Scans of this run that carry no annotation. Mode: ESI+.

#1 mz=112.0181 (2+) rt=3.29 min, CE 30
(70.9422 6)|(78.9988 8)|(79.4980 4)|(79.9970 5)|(88.0043 100)|(88.5031 21)|(89.0020 53)|(89.5031 4)|(90.0008 5)|(90.5072 5)|(91.5050 3)|(97.0096 26)|(98.0074 18)|(99.5124 34)|(100.0124 7)|(100.5100 25)|(108.5181 4)|(115.9642 11)|(117.9598 4)|(133.9747 8)|(135.9708 4)|(138.9805 5)

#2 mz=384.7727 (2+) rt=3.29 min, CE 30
(81.0700 7)|(84.0810 5)|(85.0649 4)|(102.0915 100)|(103.0949 4)|(123.1170 26)|(128.1074 5)|(184.1699 14)|(193.1387 11)|(202.1078 23)|(234.1780 15)|(234.6793 4)|(284.1862 14)|(285.1866 6)|(302.1970 7)|(324.2163 4)|(334.7286 23)|(335.2307 9)|(384.7724 14)|(485.2863 15)|(585.3755 33)|(586.3794 10)

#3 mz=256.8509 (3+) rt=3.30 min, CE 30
(81.0700 26)|(84.0809 7)|(85.0649 12)|(102.0915 100)|(103.0949 5)|(123.1170 71)|(124.1204 7)|(143.0943 24)|(145.0499 10)|(164.6100 11)|(193.1388 49)|(193.6404 11)|(202.1078 47)|(203.1109 5)|(227.1388 5)|(234.1783 7)|(245.1510 6)|(284.1856 7)|(302.1967 48)|(303.1986 7)|(324.2178 10)|(345.2388 23)

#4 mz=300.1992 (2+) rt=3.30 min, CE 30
(99.8381 37)|(102.0916 100)|(112.1190 32)|(123.1166 46)|(136.3452 31)|(154.8866 41)|(193.1376 69)|(306.1268 36)|(312.1028 34)

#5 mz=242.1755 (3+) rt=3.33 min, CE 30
(81.0704 42)|(102.0920 50)|(123.1167 100)|(140.1438 26)|(141.7756 23)|(143.4136 23)|(145.0495 23)|(171.1259 65)|(171.6278 22)|(172.4338 21)|(202.1085 56)|(209.4144 18)|(258.1704 59)|(500.4059 20)

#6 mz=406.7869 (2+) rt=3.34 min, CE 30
(93.7351 23)|(102.0919 100)|(123.1179 36)|(135.0723 25)|(146.1182 34)|(166.1605 22)|(166.8505 24)|(202.1065 31)|(256.1924 23)|(301.1729 25)|(356.7410 47)|(406.7833 26)|(637.4064 28)

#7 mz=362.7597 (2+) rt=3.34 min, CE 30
(81.0700 16)|(84.0810 16)|(87.0469 12)|(102.0917 100)|(123.1173 42)|(140.1440 22)|(143.6404 9)|(176.7520 12)|(202.1085 30)|(284.1843 12)|(312.7182 20)|(341.2462 22)|(362.7596 16)|(446.9768 9)|(541.3506 24)|(643.1575 13)|(645.2053 10)

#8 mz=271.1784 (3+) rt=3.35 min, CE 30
(92.1142 12)|(102.0916 20)|(113.1543 11)|(123.1170 76)|(140.1441 21)|(143.0936 16)|(145.0498 27)|(162.0763 11)|(171.1262 45)|(171.6263 16)|(178.2467 12)|(193.1388 17)|(202.1074 100)|(215.1544 12)|(258.1706 54)|(302.1969 16)|(791.9298 13)

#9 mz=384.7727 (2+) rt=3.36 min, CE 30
(81.0699 5)|(84.0809 3)|(102.0915 100)|(103.0948 5)|(123.1170 18)|(128.1072 4)|(184.1703 3)|(202.1077 12)|(234.1780 5)|(284.1859 9)|(302.1969 4)|(384.7734 6)|(402.2131 5)|(585.3756 31)|(586.3790 10)

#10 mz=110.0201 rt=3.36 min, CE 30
(42.0339 20)|(77.9988 37)|(86.0065 4)|(87.0041 100)|(88.0043 11)|(96.0094 4)

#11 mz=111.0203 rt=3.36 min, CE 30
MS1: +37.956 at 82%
(42.0339 21)|(77.9989 35)|(87.0042 100)|(88.0043 31)|(89.0020 7)|(96.0094 5)|(97.0096 8)

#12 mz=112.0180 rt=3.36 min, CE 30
(42.0340 26)|(70.9420 6)|(78.9989 9)|(79.9970 5)|(88.0044 100)|(89.0021 58)|(90.0009 3)|(97.0097 33)|(98.0072 19)|(100.0128 4)

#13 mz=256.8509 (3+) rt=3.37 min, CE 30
(81.0700 19)|(84.0811 5)|(85.0651 4)|(95.0859 4)|(102.0915 100)|(103.0951 6)|(123.1171 56)|(124.1202 6)|(145.0499 5)|(164.6099 9)|(184.1705 3)|(193.1389 41)|(193.6403 9)|(202.1078 29)|(203.1112 3)|(284.1870 5)|(302.1968 35)|(303.2000 6)|(324.2180 9)|(345.2387 16)|(346.2430 4)

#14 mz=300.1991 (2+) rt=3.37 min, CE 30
(72.3407 10)|(81.0702 25)|(82.7121 11)|(83.9766 11)|(102.0915 100)|(123.1169 55)|(140.1438 23)|(140.3757 10)|(159.0669 17)|(193.1397 33)|(202.1085 33)|(216.1235 52)|(302.1967 24)|(333.1263 10)|(372.7560 13)|(416.2278 22)

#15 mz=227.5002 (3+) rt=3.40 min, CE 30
(81.0700 52)|(91.3646 13)|(93.9878 14)|(123.1172 100)|(128.7601 13)|(140.1437 50)|(142.5970 24)|(171.1259 91)|(187.7763 13)|(202.1078 62)|(240.1611 21)|(243.7796 14)|(258.1696 85)|(259.1747 20)|(301.2125 23)

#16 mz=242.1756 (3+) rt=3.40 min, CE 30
(81.0700 39)|(84.0809 11)|(85.0648 11)|(95.0857 8)|(102.0915 99)|(103.0952 7)|(123.1171 100)|(124.1203 11)|(140.1437 27)|(145.0501 11)|(164.6093 10)|(171.1257 45)|(171.6281 10)|(193.1388 29)|(202.1078 60)|(203.1096 9)|(258.1705 57)|(259.1737 10)|(301.2140 9)|(302.1965 27)|(324.2180 13)|(345.2396 18)

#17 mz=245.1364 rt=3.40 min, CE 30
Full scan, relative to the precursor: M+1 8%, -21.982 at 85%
(65.9293 6)|(88.6894 5)|(145.9194 6)|(245.1365 100)

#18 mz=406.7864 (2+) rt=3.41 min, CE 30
(102.0913 100)|(123.1173 40)|(146.1180 20)|(184.9564 12)|(202.1095 20)|(205.7874 11)|(215.1515 19)|(256.1914 19)|(284.1882 15)|(356.7437 17)|(406.7844 14)|(488.5773 12)|(585.3754 16)|(629.4058 35)|(630.4044 15)

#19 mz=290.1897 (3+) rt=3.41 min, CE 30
(111.8680 18)|(123.1176 39)|(128.6952 15)|(143.0941 100)|(143.5966 19)|(179.1169 16)|(192.0436 20)|(202.1078 96)|(243.1467 20)|(261.6249 17)|(382.3163 17)|(402.2126 21)|(445.0096 16)|(605.8444 16)|(665.9825 19)

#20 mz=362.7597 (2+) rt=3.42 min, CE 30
(81.0701 12)|(84.0810 7)|(102.0915 100)|(103.0952 5)|(123.1169 38)|(128.1075 6)|(140.1436 19)|(193.1387 4)|(202.1078 43)|(203.1113 5)|(212.1658 7)|(228.1241 3)|(234.1778 5)|(284.1865 10)|(341.2423 17)|(342.2478 3)|(362.7590 17)|(423.3219 6)|(541.3494 31)|(542.3488 9)|(585.3754 11)

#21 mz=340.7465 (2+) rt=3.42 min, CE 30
(75.0687 36)|(123.1173 37)|(140.1436 57)|(150.1266 29)|(202.1073 100)|(541.3538 32)

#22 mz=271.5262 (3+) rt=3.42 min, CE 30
(99.4903 8)|(102.0915 100)|(123.1172 78)|(143.0941 13)|(144.1028 12)|(145.0505 13)|(146.1181 27)|(164.6099 35)|(165.1085 16)|(193.1398 26)|(198.6062 9)|(202.1080 44)|(215.1518 29)|(215.6525 10)|(246.1346 16)|(302.1972 26)|(345.2403 15)|(346.2230 28)|(389.2651 15)|(461.2592 9)

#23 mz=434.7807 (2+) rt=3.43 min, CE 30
(102.7146 18)|(123.1173 24)|(184.1360 19)|(202.1071 100)|(284.1853 37)|(284.6850 60)|(334.7289 25)|(348.8448 16)|(486.2921 23)|(585.3761 27)|(627.9520 18)|(740.5933 22)

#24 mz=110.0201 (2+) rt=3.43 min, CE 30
(77.9988 37)|(86.0065 4)|(87.0041 100)|(87.5054 5)|(88.0043 10)|(89.5068 14)|(96.0094 3)|(98.5122 19)|(99.5124 5)|(113.9638 20)|(131.9744 11)

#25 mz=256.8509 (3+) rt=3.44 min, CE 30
(81.0700 26)|(84.0809 7)|(85.0647 6)|(102.0915 100)|(103.0950 5)|(123.1170 66)|(124.1207 6)|(128.1073 5)|(140.1439 4)|(145.0497 9)|(164.6097 13)|(171.1262 4)|(184.1704 5)|(193.1389 46)|(193.6405 11)|(202.1079 39)|(203.1113 5)|(284.1865 5)|(302.1966 39)|(303.2015 8)|(324.2170 10)|(345.2388 18)

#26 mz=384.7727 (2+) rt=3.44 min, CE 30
(81.0701 7)|(84.0808 7)|(102.0915 100)|(103.0956 5)|(113.3815 4)|(123.1172 15)|(134.2362 5)|(138.7168 5)|(193.1398 7)|(202.1086 13)|(234.1796 5)|(284.1844 5)|(295.3777 4)|(296.6087 6)|(302.1954 5)|(302.2359 4)|(379.5009 5)|(384.7737 5)|(585.3747 26)|(586.3795 6)

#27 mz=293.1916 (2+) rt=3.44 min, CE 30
(81.0699 15)|(123.1170 32)|(140.1437 14)|(171.1254 100)|(202.1081 43)|(258.1722 14)|(512.1669 10)

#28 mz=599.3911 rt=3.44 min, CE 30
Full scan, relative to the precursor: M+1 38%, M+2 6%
(102.0915 100)|(216.1232 35)|(250.0623 10)|(298.2033 12)|(307.7288 10)|(380.4690 9)|(385.2716 12)|(599.3956 11)

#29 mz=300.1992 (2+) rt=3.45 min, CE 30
(81.0700 15)|(84.0806 5)|(99.0442 4)|(102.0914 100)|(103.0951 4)|(115.0392 6)|(123.1170 60)|(124.1199 5)|(128.1073 4)|(159.0650 13)|(193.1387 84)|(193.6405 16)|(202.1077 53)|(203.1108 4)|(206.1468 4)|(216.1232 52)|(217.1265 5)|(228.1235 4)|(302.1963 29)|(324.2175 16)|(345.2395 9)|(416.2290 17)

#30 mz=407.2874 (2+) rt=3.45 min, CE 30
(86.2028 4)|(102.0915 100)|(103.0950 5)|(123.0692 4)|(123.1172 24)|(128.1071 6)|(146.1178 25)|(202.1072 13)|(256.1917 5)|(256.6917 4)|(284.1878 11)|(320.5512 4)|(320.6005 5)|(352.7493 4)|(379.3478 4)|(385.2730 5)|(407.2878 6)|(563.0566 5)|(585.3737 6)|(629.4017 31)|(630.4019 8)

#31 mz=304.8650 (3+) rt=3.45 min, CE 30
(123.1170 60)|(129.1613 44)|(131.5627 50)|(133.2142 44)|(143.0949 100)|(149.0311 52)|(202.1079 62)|(202.5971 49)|(245.5482 43)|(421.3776 52)|(460.4695 58)

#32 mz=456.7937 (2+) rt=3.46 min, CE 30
(104.0609 35)|(123.1170 50)|(202.1073 43)|(246.1343 100)|(284.6833 65)|(285.1848 34)|(304.3418 32)|(314.8047 42)

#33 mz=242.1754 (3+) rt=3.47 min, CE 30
(97.5450 42)|(102.0916 98)|(105.8269 40)|(116.4893 39)|(123.1175 100)|(140.1440 41)|(171.1257 86)|(181.6553 42)|(191.4273 40)|(202.1072 49)|(227.5765 36)|(240.0907 47)|(269.0484 38)|(413.0211 42)|(607.3561 38)

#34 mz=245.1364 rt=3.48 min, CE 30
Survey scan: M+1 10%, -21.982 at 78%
(68.4598 10)|(147.7428 13)|(245.1369 100)

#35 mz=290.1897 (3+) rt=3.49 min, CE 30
(102.0915 65)|(114.5659 7)|(123.1170 66)|(124.1206 7)|(143.0943 30)|(143.5963 5)|(145.0498 20)|(162.0770 6)|(164.6099 6)|(193.1388 35)|(193.6407 8)|(202.1078 100)|(203.1114 10)|(227.1397 5)|(228.1238 6)|(243.1464 16)|(245.1491 6)|(284.1866 5)|(302.1966 27)|(324.2174 10)|(345.2397 12)|(402.2115 10)

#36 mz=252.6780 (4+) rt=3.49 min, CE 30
(107.3967 22)|(123.1173 90)|(143.0941 49)|(144.4123 26)|(171.1263 54)|(173.1677 26)|(193.0860 50)|(202.1079 100)|(205.2216 25)|(258.1701 54)|(345.3883 24)

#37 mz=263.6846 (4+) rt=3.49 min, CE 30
(110.2710 23)|(123.1174 100)|(143.5964 21)|(193.1406 30)|(202.1084 86)|(297.8231 24)|(299.6393 22)|(302.1995 28)

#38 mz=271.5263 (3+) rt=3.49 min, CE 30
(87.0444 21)|(102.0915 100)|(123.1169 78)|(138.1668 10)|(144.1024 36)|(146.1183 9)|(165.1109 11)|(184.2547 8)|(193.1393 18)|(202.1087 52)|(214.1442 12)|(302.1977 33)|(324.2173 10)|(344.2087 11)|(367.1296 10)|(606.8477 8)

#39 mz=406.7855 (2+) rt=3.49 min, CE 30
(102.0916 100)|(123.1176 38)|(144.1025 47)|(202.1097 18)|(284.1878 15)|(629.4027 30)

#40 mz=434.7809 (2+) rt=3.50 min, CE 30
(102.0916 92)|(123.1171 40)|(145.0503 7)|(193.1392 5)|(202.1079 100)|(203.1111 9)|(228.1228 5)|(234.1787 10)|(284.1866 22)|(285.1861 5)|(302.1968 4)|(334.7287 17)|(335.2308 5)|(385.2712 7)|(402.2148 6)|(434.7853 5)|(485.2864 22)|(486.2910 5)|(585.3754 18)|(586.3806 7)|(685.3937 14)|(686.3939 5)

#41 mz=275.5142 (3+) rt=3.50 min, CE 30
(100.4271 19)|(123.1176 73)|(123.1307 13)|(127.6060 16)|(140.1439 27)|(143.0950 39)|(145.0502 21)|(171.1257 51)|(202.1082 100)|(258.1706 53)|(599.9831 15)

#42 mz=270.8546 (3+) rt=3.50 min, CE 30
(87.0443 32)|(102.0915 100)|(123.1169 76)|(130.5268 8)|(142.7862 10)|(143.1571 9)|(144.1021 46)|(149.7217 10)|(193.1399 30)|(193.6428 9)|(202.1084 36)|(214.1447 19)|(302.1991 21)|(344.2086 12)|(345.2406 11)|(678.1558 8)

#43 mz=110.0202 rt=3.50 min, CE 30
(42.0340 19)|(77.9989 47)|(86.0066 4)|(87.0041 100)|(88.0043 12)|(98.0145 4)|(110.0202 16)

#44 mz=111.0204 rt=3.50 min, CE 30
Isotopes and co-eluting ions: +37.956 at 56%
(42.0340 19)|(77.9989 35)|(87.0042 100)|(88.0043 28)|(89.0021 7)|(96.0095 4)|(97.0097 7)

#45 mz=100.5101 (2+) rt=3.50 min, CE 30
(53.7020 15)|(56.9650 21)|(59.0605 100)|(60.0449 18)|(70.0130 18)|(76.1957 15)|(79.0181 64)|(82.0290 15)|(89.2348 15)|(91.5020 13)

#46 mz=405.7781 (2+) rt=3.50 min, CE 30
(87.0443 25)|(102.0916 100)|(123.1170 28)|(144.1025 81)|(202.1085 33)|(284.1881 14)|(585.3763 28)|(591.5311 13)|(629.3947 17)|(642.1637 17)|(688.9258 12)

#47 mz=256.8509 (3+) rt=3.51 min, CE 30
(81.0702 33)|(84.0809 15)|(101.6393 13)|(102.0915 100)|(123.1171 95)|(193.1393 52)|(202.1072 68)|(302.1967 36)

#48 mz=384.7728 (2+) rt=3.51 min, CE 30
(92.2376 10)|(96.0925 11)|(102.0915 100)|(110.7226 11)|(123.1171 26)|(202.1089 15)|(295.3400 11)|(296.0061 10)|(302.7233 11)|(413.8587 11)|(481.6002 10)|(585.3732 25)

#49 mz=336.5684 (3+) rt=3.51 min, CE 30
(123.1172 77)|(136.6000 18)|(140.1437 35)|(142.4144 20)|(171.1262 77)|(178.6503 18)|(184.1338 31)|(193.1390 31)|(202.1075 100)|(258.1711 33)|(303.2083 21)|(312.7130 34)|(324.2220 28)

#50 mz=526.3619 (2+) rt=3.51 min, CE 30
(123.1171 60)|(139.4219 26)|(165.2330 29)|(181.1252 26)|(184.1706 59)|(202.1089 45)|(272.6941 24)|(284.1845 54)|(285.1852 32)|(334.7284 100)|(375.7685 71)|(375.9486 25)|(376.2687 32)|(385.2688 29)|(476.8148 36)|(485.2878 36)|(526.3642 34)|(585.3732 65)|(868.5521 54)|(869.5435 32)

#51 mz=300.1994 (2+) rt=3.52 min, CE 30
(81.0700 20)|(85.0649 27)|(102.0915 19)|(115.0391 9)|(123.1171 53)|(140.1433 13)|(143.0944 70)|(143.5962 10)|(159.0656 34)|(162.0766 9)|(184.1335 19)|(193.1387 34)|(202.1079 77)|(216.1234 100)|(217.1267 10)|(221.6254 9)|(245.1504 18)|(250.1549 61)|(250.6570 18)|(302.1965 21)|(324.2178 17)|(459.2702 26)

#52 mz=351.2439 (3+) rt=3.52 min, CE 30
(113.4420 23)|(123.1172 100)|(167.4893 25)|(168.4802 23)|(193.1393 89)|(202.1083 91)|(284.1856 34)|(284.6848 39)|(302.1972 33)|(334.7288 57)|(335.2305 28)|(417.6278 28)|(467.6263 27)|(485.2833 31)|(756.1864 34)|(990.8098 29)

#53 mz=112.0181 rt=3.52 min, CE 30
(42.0340 21)|(70.9422 5)|(78.9987 7)|(79.9968 7)|(88.0044 100)|(89.0021 56)|(90.0011 3)|(97.0097 34)|(98.0074 19)|(100.0123 5)

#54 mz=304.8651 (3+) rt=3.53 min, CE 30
(102.0913 95)|(123.1173 100)|(141.5609 16)|(143.0949 44)|(193.1394 58)|(202.1076 92)|(246.1356 45)|(302.1969 40)|(372.6766 18)|(711.0639 18)|(854.1747 17)

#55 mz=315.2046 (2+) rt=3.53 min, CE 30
(81.0702 14)|(85.0648 13)|(89.6725 10)|(102.0917 100)|(123.1173 36)|(164.6106 11)|(177.4272 13)|(265.1606 10)|(346.1508 40)|(446.2365 28)|(482.6378 10)

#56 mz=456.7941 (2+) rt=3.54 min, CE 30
(102.0916 100)|(102.2969 22)|(123.1173 54)|(196.9401 27)|(202.1087 60)|(246.1348 72)|(270.6198 24)|(284.1909 23)|(403.4557 25)|(554.0513 26)|(753.6696 29)

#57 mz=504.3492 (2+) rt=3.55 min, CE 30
(123.1169 50)|(140.1436 100)|(198.5319 26)|(202.1082 56)|(222.2494 31)|(225.3498 26)|(242.1362 33)|(254.9293 31)|(334.7286 60)|(341.2436 58)|(353.7567 34)|(485.2821 39)|(585.3782 62)|(655.9267 28)|(688.7565 28)|(708.7733 31)

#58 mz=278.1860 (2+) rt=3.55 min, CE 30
(72.5245 9)|(75.4845 10)|(81.0704 26)|(84.0810 13)|(123.1172 58)|(133.8417 10)|(140.1438 21)|(142.5969 13)|(146.0149 12)|(149.0236 100)|(159.0657 18)|(171.1256 88)|(171.6276 18)|(202.1084 51)|(216.1237 60)|(218.1838 12)|(258.1689 47)|(259.1737 10)|(385.0602 10)

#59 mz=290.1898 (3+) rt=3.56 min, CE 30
(102.0923 42)|(123.1172 85)|(145.0489 40)|(171.1265 70)|(202.1084 100)|(206.8304 35)

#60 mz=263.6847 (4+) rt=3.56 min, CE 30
(114.5654 10)|(123.1171 100)|(124.1204 8)|(143.0945 41)|(143.5961 6)|(145.0497 19)|(156.1026 6)|(162.0760 8)|(164.6103 6)|(184.1340 8)|(193.1388 71)|(193.6406 18)|(202.1079 83)|(203.1109 8)|(227.1394 10)|(234.1777 8)|(245.1501 15)|(284.1867 13)|(302.1968 46)|(303.2002 8)|(324.2174 11)|(345.2390 20)

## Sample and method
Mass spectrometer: Thermo Orbitrap Exploris 120
Run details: group: psychrophile; strain: isolate D73; treatment: psychrophilic isolate inoculated, 6.5 C for 10 days; method: positive ion mode; material: sterilized milk culture; chromatography: Reversed phase; ACQUITY UPLC HSS T3 (150 x 2.1mm,1.8um)
Dataset: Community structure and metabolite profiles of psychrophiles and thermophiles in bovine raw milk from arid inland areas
